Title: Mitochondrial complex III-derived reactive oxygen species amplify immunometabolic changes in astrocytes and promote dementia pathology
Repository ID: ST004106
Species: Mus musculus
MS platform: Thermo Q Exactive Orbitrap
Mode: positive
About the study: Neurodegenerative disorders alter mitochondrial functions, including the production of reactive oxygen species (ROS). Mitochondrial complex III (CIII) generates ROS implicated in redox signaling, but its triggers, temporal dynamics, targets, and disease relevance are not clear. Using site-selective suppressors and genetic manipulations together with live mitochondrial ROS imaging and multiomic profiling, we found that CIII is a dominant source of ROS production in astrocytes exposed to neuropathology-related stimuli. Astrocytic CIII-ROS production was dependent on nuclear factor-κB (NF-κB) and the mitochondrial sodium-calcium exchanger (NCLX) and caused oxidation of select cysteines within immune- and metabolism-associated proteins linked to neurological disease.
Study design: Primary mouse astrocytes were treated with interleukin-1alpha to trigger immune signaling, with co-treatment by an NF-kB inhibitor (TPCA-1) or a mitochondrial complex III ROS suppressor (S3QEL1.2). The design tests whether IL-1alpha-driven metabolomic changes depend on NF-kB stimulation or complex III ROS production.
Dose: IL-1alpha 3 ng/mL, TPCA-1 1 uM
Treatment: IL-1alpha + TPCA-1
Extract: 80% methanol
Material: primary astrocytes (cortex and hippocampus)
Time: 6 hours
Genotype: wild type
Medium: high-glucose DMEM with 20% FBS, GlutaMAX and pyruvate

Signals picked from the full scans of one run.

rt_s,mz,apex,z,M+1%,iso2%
879,701.913,1.0e5,-,-,-
879,625.920,6.2e4,-,-,-
879,723.893,5.9e4,-,-,-
879,118.082,4.7e4,-,-,-
880,505.960,4.0e5,-,-,-
880,603.937,2.1e5,1,18,14
880,505.974,1.8e5,-,-,-
880,522.987,1.6e5,1,19,-
880,507.961,7.1e4,-,-,-
880,262.897,4.2e4,-,-,-
880,207.081,3.6e4,-,-,-
882,365.048,6.5e4,-,-,-
882,527.940,5.5e4,-,-,-
882,714.726,3.1e4,-,-,-
885,310.008,8.1e4,-,-,-
886,153.050,5.4e4,-,-,-
886,118.082,4.6e4,-,-,-
886,164.067,3.4e4,-,-,-
888,251.160,1.1e5,-,-,-
888,264.053,5.7e4,-,-,-
889,275.024,1.5e5,1,17,13
889,297.006,6.9e4,-,-,-
889,189.134,6.8e4,-,-,-
889,375.988,4.4e4,-,-,-
889,230.990,4.3e4,-,-,-
889,407.030,3.8e4,-,-,-
889,322.992,3.1e4,-,-,-
890,297.056,3.2e5,1,18,13
890,354.006,1.9e5,1,20,15
890,410.957,1.4e5,1,19,-
890,256.029,7.2e4,-,-,-
890,779.699,4.9e4,-,-,-
890,210.060,4.4e4,-,-,-
890,508.934,4.4e4,-,-,-
890,274.040,4.0e4,-,-,-
891,236.998,2.4e5,1,9,-
891,432.939,9.1e4,-,-,-
893,530.916,4.0e4,-,-,-
893,261.120,3.2e4,-,-,-
894,357.933,1.2e5,-,-,-
894,181.028,7.3e4,-,-,-
895,714.474,4.4e4,3,184,-
895,222.055,4.0e4,-,-,-
897,714.724,7.0e4,-,-,-
897,436.866,6.6e4,-,-,-
897,779.608,5.5e4,-,-,-
898,163.107,7.6e4,-,-,-
898,161.121,5.0e4,-,-,-
899,414.883,1.1e5,-,-,-
900,247.093,9.7e4,-,-,-
900,779.426,3.9e4,-,-,-
903,306.075,4.7e4,-,-,-
904,183.110,3.2e5,1,8,-
904,162.125,6.4e4,-,-,-
904,714.557,6.2e4,3,72,-
904,714.641,4.8e4,-,-,-
906,161.135,6.4e4,-,-,-
906,161.123,4.8e4,-,-,-
906,220.925,4.6e4,-,-,-
906,218.149,3.6e4,-,-,-
907,120.102,5.8e4,-,-,-
908,240.924,1.1e5,-,-,-
908,300.891,6.9e4,-,-,-
908,458.847,5.6e4,-,-,-
908,331.944,3.7e4,-,-,-
910,262.906,1.6e5,-,-,-
910,183.974,1.4e5,-,-,-
910,340.062,7.9e4,-,-,-
910,243.983,7.5e4,-,-,-
910,446.083,4.2e4,-,-,-
910,118.082,4.1e4,-,-,-
911,424.101,2.2e5,1,15,-
911,300.983,1.3e5,-,-,-
911,452.011,7.8e4,-,-,-
911,322.965,4.6e4,-,-,-
912,434.984,1.7e5,-,-,-
912,380.857,8.0e4,-,-,-
912,456.966,5.9e4,-,-,-
912,460.836,5.2e4,-,-,-
913,779.791,4.1e4,-,-,-
913,779.882,3.6e4,-,-,-
915,164.930,9.6e4,-,-,-
915,379.915,8.7e4,-,-,-
915,206.027,4.5e4,-,-,-
915,355.944,3.5e4,-,-,-
916,372.034,9.3e4,-,-,-
916,412.894,5.3e4,-,-,-
917,779.517,5.5e4,-,-,-
917,266.966,4.3e4,-,-,-
919,487.212,5.9e4,-,-,-
919,118.082,5.4e4,-,-,-
921,466.112,6.0e4,-,-,-
923,741.919,8.9e4,1,26,21
923,763.901,6.2e4,-,-,-
924,643.942,2.0e5,1,28,17
924,545.979,1.7e5,-,-,-
924,562.993,1.2e5,-,-,-
924,545.964,7.1e4,1,41,-
924,581.003,7.1e4,1,30,-
924,665.924,6.4e4,1,27,-
924,567.963,4.9e4,-,-,-
924,585.958,3.7e4,-,-,-
925,563.976,2.9e5,1,23,14
925,586.993,1.4e5,1,25,17
928,264.053,6.4e4,-,-,-
929,325.160,3.5e5,-,-,-
929,362.984,5.3e4,-,-,-
930,341.002,1.6e5,-,-,-
930,347.142,5.5e4,-,-,-
932,670.102,1.1e5,1,18,-
932,358.029,7.3e4,-,-,-
932,790.048,4.4e4,-,-,-
933,326.163,5.7e4,-,-,-
933,117.102,3.6e4,-,-,-
934,692.071,5.0e4,-,-,-
934,118.082,4.6e4,-,-,-
936,189.134,1.2e5,-,-,-
936,484.993,6.4e4,-,-,-
936,174.123,4.7e4,-,-,-
938,104.082,5.2e4,-,-,-
939,130.105,6.8e4,-,-,-
939,487.108,4.7e4,-,-,-
939,178.122,3.6e4,-,-,-
941,147.102,1.3e5,-,-,-
941,251.085,6.3e4,-,-,-
941,157.080,5.7e4,-,-,-
942,89.107,2.4e5,-,-,-
942,130.091,1.5e5,-,-,-
942,267.071,1.4e5,-,-,-
942,147.125,8.8e4,-,-,-
942,130.079,6.1e4,-,-,-
942,414.165,4.8e4,-,-,-
942,148.122,4.2e4,-,-,-
942,130.094,3.9e4,-,-,-
942,391.194,3.8e4,-,-,-
942,489.171,3.8e4,-,-,-
942,750.129,3.7e4,-,-,-
943,229.103,2.7e5,-,-,-
943,72.081,1.5e5,-,-,-
943,533.121,5.2e4,-,-,-
943,149.023,4.8e4,-,-,-
943,997.233,4.3e4,-,-,-
943,94.045,3.5e4,-,-,-
944,513.128,1.4e5,-,-,-
944,603.023,8.1e4,-,-,-
944,158.165,7.9e4,-,-,-
944,415.151,4.7e4,-,-,-
944,172.116,4.4e4,-,-,-
944,136.021,3.5e4,-,-,-
946,727.145,3.9e5,1,28,8
946,191.076,3.4e5,-,-,-
946,405.008,3.1e5,1,13,-
946,413.163,2.0e5,-,-,-
946,422.035,1.7e5,-,-,-
946,315.187,1.6e5,-,-,-
946,749.127,1.6e5,-,-,-
946,873.250,9.9e4,1,35,-
946,511.154,8.2e4,-,-,-
946,581.040,7.7e4,-,-,-
946,340.189,7.5e4,-,-,-
946,102.091,6.7e4,-,-,-
946,74.023,6.3e4,-,-,-
946,128.107,6.0e4,-,-,-
946,337.169,4.7e4,-,-,-
946,561.257,4.2e4,-,-,-
946,315.199,4.2e4,-,-,-
947,101.107,1.1e5,-,-,-
947,146.165,9.6e4,-,-,-
947,112.075,8.9e4,-,-,-
947,329.068,5.5e4,-,-,-
947,185.068,4.1e4,-,-,-
947,895.228,3.9e4,-,-,-
947,631.111,3.7e4,-,-,-
947,625.004,3.7e4,-,-,-
947,583.239,3.5e4,-,-,-
947,116.107,3.2e4,-,-,-
948,511.138,9.3e4,1,35,-
948,308.217,6.5e4,-,-,-
948,140.034,3.3e4,-,-,-
949,147.122,1.8e5,-,-,-
949,435.145,7.4e4,-,-,-
949,147.092,5.9e4,-,-,-
949,275.207,5.7e4,-,-,-
949,446.996,4.7e4,-,-,-
949,147.087,4.1e4,-,-,-
949,316.189,3.4e4,-,-,-
949,109.076,3.2e4,-,-,-
951,289.053,2.4e5,-,-,-
951,320.217,8.0e4,-,-,-
951,992.117,6.7e4,-,-,-
951,291.112,6.7e4,-,-,-
951,413.176,5.6e4,-,-,-
951,535.111,5.2e4,-,-,-
951,149.113,5.0e4,-,-,-
951,901.927,4.6e4,-,-,-
951,399.143,4.6e4,-,-,-
951,360.195,3.9e4,-,-,-
951,154.086,3.2e4,-,-,-
951,140.070,3.2e4,-,-,-
952,311.035,5.2e4,-,-,-
952,231.100,4.3e4,-,-,-
953,267.058,1.4e5,-,-,-
953,327.079,1.2e5,-,-,-
953,363.046,3.9e4,-,-,-
954,387.017,6.9e4,-,-,-
954,127.086,6.1e4,-,-,-
954,486.982,5.1e4,-,-,-
954,116.143,4.9e4,-,-,-
954,155.081,4.6e4,-,-,-
954,345.048,4.2e4,-,-,-
954,327.007,4.0e4,-,-,-
954,172.169,3.9e4,-,-,-
956,425.014,7.2e4,-,-,-
956,289.040,7.1e4,-,-,-
956,409.011,4.9e4,-,-,-
956,465.000,4.8e4,-,-,-
956,461.022,4.2e4,-,-,-
957,387.029,1.5e5,-,-,-
957,365.035,1.4e5,-,-,-
957,463.011,1.1e5,-,-,-
957,250.037,8.9e4,-,-,-
957,901.743,3.6e4,-,-,-
957,268.059,3.1e4,-,-,-
958,483.003,5.9e4,-,-,-
958,504.981,4.1e4,-,-,-
958,278.909,3.5e4,-,-,-
959,171.095,4.1e4,-,-,-
962,826.683,3.8e4,-,-,-
963,158.092,4.7e5,-,-,-
963,175.106,2.0e5,-,-,-
963,122.096,1.0e5,-,-,-
963,118.082,4.7e4,-,-,-
963,202.122,3.4e4,-,-,-
963,138.066,3.3e4,-,-,-
965,175.103,8.5e4,-,-,-
965,826.933,4.0e4,-,-,-
965,228.064,3.9e4,-,-,-
965,236.997,3.1e4,-,-,-
966,70.065,1.2e5,-,-,-
966,172.152,4.6e4,-,-,-
966,377.926,3.9e4,-,-,-
967,240.142,3.2e4,-,-,-
968,901.835,5.4e4,-,-,-
970,391.283,1.9e5,-,-,-
970,195.122,4.0e4,-,-,-
970,157.097,3.7e4,-,-,-
971,125.107,5.1e4,-,-,-
971,135.055,5.1e4,-,-,-
971,207.081,4.1e4,-,-,-
971,178.126,3.8e4,-,-,-
971,164.143,3.7e4,-,-,-
972,372.318,2.7e5,-,-,-
972,184.045,6.8e4,-,-,-
973,181.162,6.4e4,-,-,-
973,114.102,5.7e4,-,-,-
973,826.765,3.6e4,-,-,-
973,168.123,3.6e4,-,-,-
973,144.138,3.3e4,-,-,-
975,79.021,3.6e5,-,-,-
975,70.065,1.7e5,-,-,-
975,157.108,9.8e4,-,-,-
975,295.065,6.4e4,-,-,-
975,259.190,5.8e4,-,-,-
975,437.018,5.2e4,-,-,-
975,567.166,5.0e4,-,-,-
975,329.005,4.6e4,-,-,-
975,87.078,3.8e4,-,-,-
975,296.081,3.3e4,-,-,-
976,349.230,4.2e5,1,12,-
976,219.082,2.4e5,-,-,-
976,257.109,1.2e5,-,-,-
976,213.074,9.4e4,-,-,-
976,469.189,8.0e4,-,-,-
976,902.017,5.7e4,-,-,-
976,469.175,4.1e4,-,-,-
976,73.063,3.8e4,-,-,-
976,489.029,3.3e4,-,-,-
976,371.199,3.3e4,-,-,-
977,371.211,2.3e5,1,13,-
977,386.206,1.7e5,-,-,-
977,317.046,8.8e4,-,-,-
977,179.089,5.6e4,-,-,-
977,159.095,5.5e4,-,-,-
977,298.135,4.6e4,-,-,-
977,447.207,4.4e4,-,-,-
977,763.401,4.2e4,-,-,-
977,117.102,4.0e4,-,-,-
977,180.074,3.8e4,-,-,-
977,292.197,3.2e4,-,-,-
978,177.122,4.1e5,-,-,-
978,175.129,3.5e5,-,-,-
978,355.085,1.4e5,-,-,-
978,115.095,8.1e4,-,-,-
978,253.095,6.2e4,-,-,-
978,511.010,4.7e4,-,-,-
978,140.107,4.2e4,-,-,-
978,493.006,3.4e4,-,-,-
980,317.059,2.4e5,-,-,-
980,177.119,1.1e5,-,-,-
980,415.036,8.9e4,-,-,-
980,336.091,8.1e4,-,-,-
980,491.018,6.7e4,-,-,-
980,512.999,6.5e4,-,-,-
980,373.054,6.0e4,-,-,-
980,195.122,5.3e4,-,-,-
980,172.097,4.4e4,-,-,-
980,357.074,4.3e4,-,-,-
980,491.171,4.3e4,-,-,-
980,151.086,4.0e4,-,-,-
980,94.045,3.8e4,-,-,-
980,453.021,3.7e4,-,-,-
981,393.041,1.2e5,-,-,-
981,279.091,8.9e4,-,-,-
981,319.118,3.5e4,-,-,-
982,177.126,7.8e4,-,-,-
982,117.074,4.1e4,-,-,-
982,174.112,3.3e4,-,-,-
983,162.034,8.8e4,-,-,-
983,415.023,6.4e4,-,-,-
983,901.745,6.1e4,-,-,-
983,339.041,3.9e4,-,-,-
985,514.988,5.6e4,-,-,-
985,901.927,4.6e4,-,-,-
986,204.044,7.7e4,-,-,-
986,901.835,4.5e4,-,-,-
986,138.091,3.7e4,-,-,-
986,126.091,3.6e4,-,-,-
986,399.050,3.3e4,-,-,-
987,215.157,4.5e4,-,-,-
992,74.096,1.8e5,-,-,-
992,380.857,5.2e4,-,-,-
992,382.865,3.4e4,-,-,-
994,394.883,4.2e4,-,-,-
995,180.904,3.4e4,-,-,-
996,244.033,3.5e4,-,-,-
998,300.983,1.1e5,-,-,-
999,379.915,6.6e4,-,-,-
1000,183.974,1.7e5,-,-,-
1000,357.933,6.4e4,-,-,-
1000,322.965,5.5e4,-,-,-
1000,118.083,4.4e4,-,-,-
1011,665.127,4.0e4,-,-,-
1011,276.071,3.7e4,-,-,-
1012,304.066,1.4e5,1,11,-
1012,366.040,1.2e5,-,-,-
1012,360.032,1.1e5,-,-,-
1012,464.017,9.7e4,-,-,-
1012,309.094,5.3e4,-,-,-
1012,385.072,4.6e4,-,-,-
1012,442.022,4.5e4,-,-,-
1012,175.112,4.3e4,-,-,-
1012,561.981,3.5e4,-,-,-
1013,130.050,2.4e5,-,-,-
1016,148.060,8.8e4,-,-,-
1021,161.117,4.5e4,-,-,-
1022,412.894,6.5e4,-,-,-
1024,202.056,3.6e4,-,-,-
1026,88.076,7.8e4,-,-,-
1030,300.891,8.8e4,-,-,-
1032,203.006,8.8e4,-,-,-
1032,414.884,4.8e4,-,-,-
1033,227.060,3.8e5,-,-,-
1036,458.847,5.7e4,-,-,-
1036,377.925,5.4e4,-,-,-
1036,355.944,5.2e4,-,-,-
1037,460.836,4.0e4,-,-,-
1037,375.936,3.7e4,-,-,-
1040,340.883,3.2e4,-,-,-
1041,374.903,3.5e4,-,-,-
1041,353.925,3.1e4,-,-,-
1042,263.027,1.5e5,-,-,-
1042,220.925,9.9e4,-,-,-
1042,275.978,8.4e4,-,-,-
1042,341.959,3.3e4,-,-,-
1044,240.924,1.0e5,-,-,-
1044,210.100,4.1e4,-,-,-
1044,122.060,3.9e4,-,-,-
1045,331.944,7.2e4,-,-,-
1045,432.887,6.0e4,-,-,-
1045,198.000,5.5e4,-,-,-
1045,346.981,5.2e4,-,-,-
1045,339.970,3.7e4,-,-,-
1046,264.011,5.5e4,-,-,-
1046,176.139,3.8e4,-,-,-
1046,393.297,3.2e4,-,-,-
1048,206.027,1.1e5,-,-,-
1048,240.011,7.6e4,-,-,-
1049,262.906,1.8e5,-,-,-
1049,351.937,4.9e4,-,-,-
1049,118.082,4.8e4,-,-,-
1049,158.081,4.8e4,-,-,-
1049,261.120,4.4e4,-,-,-
1050,306.941,3.2e4,-,-,-
1052,88.112,1.9e5,-,-,-
1052,454.869,7.3e4,-,-,-
